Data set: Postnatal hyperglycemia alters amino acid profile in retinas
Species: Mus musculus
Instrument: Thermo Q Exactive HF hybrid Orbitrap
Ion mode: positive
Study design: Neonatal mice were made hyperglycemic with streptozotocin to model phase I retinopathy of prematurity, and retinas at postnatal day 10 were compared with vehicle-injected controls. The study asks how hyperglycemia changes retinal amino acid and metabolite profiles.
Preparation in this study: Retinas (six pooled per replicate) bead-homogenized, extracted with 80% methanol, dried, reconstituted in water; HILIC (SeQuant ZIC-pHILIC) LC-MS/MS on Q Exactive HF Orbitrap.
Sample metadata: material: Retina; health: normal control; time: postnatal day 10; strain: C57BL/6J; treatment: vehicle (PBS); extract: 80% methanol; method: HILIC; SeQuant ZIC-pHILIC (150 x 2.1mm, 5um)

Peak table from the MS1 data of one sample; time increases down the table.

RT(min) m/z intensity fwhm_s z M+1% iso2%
6.21 310.176 6.9e4 69 - - -
6.21 124.040 5.9e4 28 - - -
6.21 234.918 4.6e4 17 - - -
6.21 182.056 4.6e4 20 - - -
6.21 177.088 4.3e4 17 - - -
6.21 119.035 4.2e4 15 - - -
6.21 347.149 3.7e4 13 - - -
6.23 276.126 3.9e5 29 1 15 5
6.23 293.074 2.1e5 17 1 12 -
6.23 298.108 4.7e4 21 - - -
6.23 217.064 3.6e4 28 - - -
6.26 178.053 3.1e5 19 1 7 -
6.26 136.090 3.0e5 13 - - -
6.28 136.034 1.7e5 8 - - -
6.32 74.061 1.7e5 13 - - -
6.32 275.075 1.3e5 22 - - -
6.32 188.054 8.6e4 16 - - -
6.32 251.989 5.3e4 11 - - -
6.32 333.176 5.2e4 12 - - -
6.32 253.093 4.0e4 18 - - -
6.37 176.029 3.3e4 14 - - -
6.37 114.110 3.1e4 17 - - -
6.39 114.088 4.2e5 9 - - -
6.39 164.067 4.9e4 122 - - -
6.41 114.089 3.8e5 7 - - -
6.41 279.131 2.0e5 12 1 17 -
6.41 168.032 1.9e5 11 - - -
6.41 114.056 6.7e4 17 - - -
6.41 167.069 6.7e4 18 - - -
6.41 194.084 6.5e4 27 - - -
6.41 193.064 3.8e4 15 - - -
6.41 203.102 3.7e4 25 - - -
6.41 423.084 3.7e4 15 - - -
6.41 366.152 3.5e4 14 - - -
6.41 103.956 3.2e4 131 - - -
6.44 227.125 4.1e5 13 1 8 -
6.44 226.068 7.3e4 18 - - -
6.44 311.022 6.2e4 10 - - -
6.44 154.047 4.6e4 15 - - -
6.44 401.003 3.9e4 17 - - -
